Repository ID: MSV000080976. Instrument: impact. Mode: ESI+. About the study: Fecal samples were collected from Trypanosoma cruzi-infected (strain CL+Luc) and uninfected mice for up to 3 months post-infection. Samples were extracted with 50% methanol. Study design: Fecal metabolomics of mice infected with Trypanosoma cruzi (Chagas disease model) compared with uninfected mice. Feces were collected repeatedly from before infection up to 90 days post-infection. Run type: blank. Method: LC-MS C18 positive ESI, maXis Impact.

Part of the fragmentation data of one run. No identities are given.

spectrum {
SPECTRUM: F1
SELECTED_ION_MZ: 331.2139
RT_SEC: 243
m/z,intensidade
331.2121,100
329.1960,15
260.9276,8
291.9062,6
221.9367,5
269.9322,5
251.9181,5
239.9410,5
}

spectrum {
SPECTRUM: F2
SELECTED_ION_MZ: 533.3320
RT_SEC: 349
m/z,intensidade
533.3316,100
487.3318,10
}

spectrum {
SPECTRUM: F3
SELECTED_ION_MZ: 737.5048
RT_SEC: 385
m/z,intensidade
737.5009,100
99.9967,5
}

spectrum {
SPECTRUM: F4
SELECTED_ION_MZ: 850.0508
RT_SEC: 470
m/z,intensidade
808.0005,100
809.0045,22
809.9963,4
846.5835,3
87.0507,3
203.1350,3
}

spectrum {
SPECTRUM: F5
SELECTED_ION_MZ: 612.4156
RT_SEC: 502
m/z,intensidade
612.4174,100
}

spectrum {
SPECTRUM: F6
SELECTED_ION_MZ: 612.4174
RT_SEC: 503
m/z,intensidade
612.4178,100
175.1379,5
}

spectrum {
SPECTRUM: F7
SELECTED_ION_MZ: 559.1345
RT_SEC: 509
m/z,intensidade
559.1335,100
223.0713,7
287.0121,6
301.0652,6
227.0430,5
358.0760,4
357.0656,4
225.0533,4
373.0994,4
}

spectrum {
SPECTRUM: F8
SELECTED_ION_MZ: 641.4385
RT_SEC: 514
m/z,intensidade
641.4385,100
175.1366,4
}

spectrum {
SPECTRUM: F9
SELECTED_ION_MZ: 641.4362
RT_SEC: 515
m/z,intensidade
641.4360,100
117.0981,10
175.1369,7
233.1795,5
638.1912,5
87.0493,4
}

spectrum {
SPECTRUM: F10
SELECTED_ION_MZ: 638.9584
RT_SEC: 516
m/z,intensidade
175.1388,100
117.0958,72
157.1089,49
}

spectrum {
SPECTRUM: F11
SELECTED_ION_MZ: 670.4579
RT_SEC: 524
m/z,intensidade
670.4584,100
117.0973,12
233.1781,5
184.8917,5
}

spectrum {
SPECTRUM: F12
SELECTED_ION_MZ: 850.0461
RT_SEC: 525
m/z,intensidade
808.0023,100
809.0047,23
809.9974,5
175.1344,3
117.0951,2
}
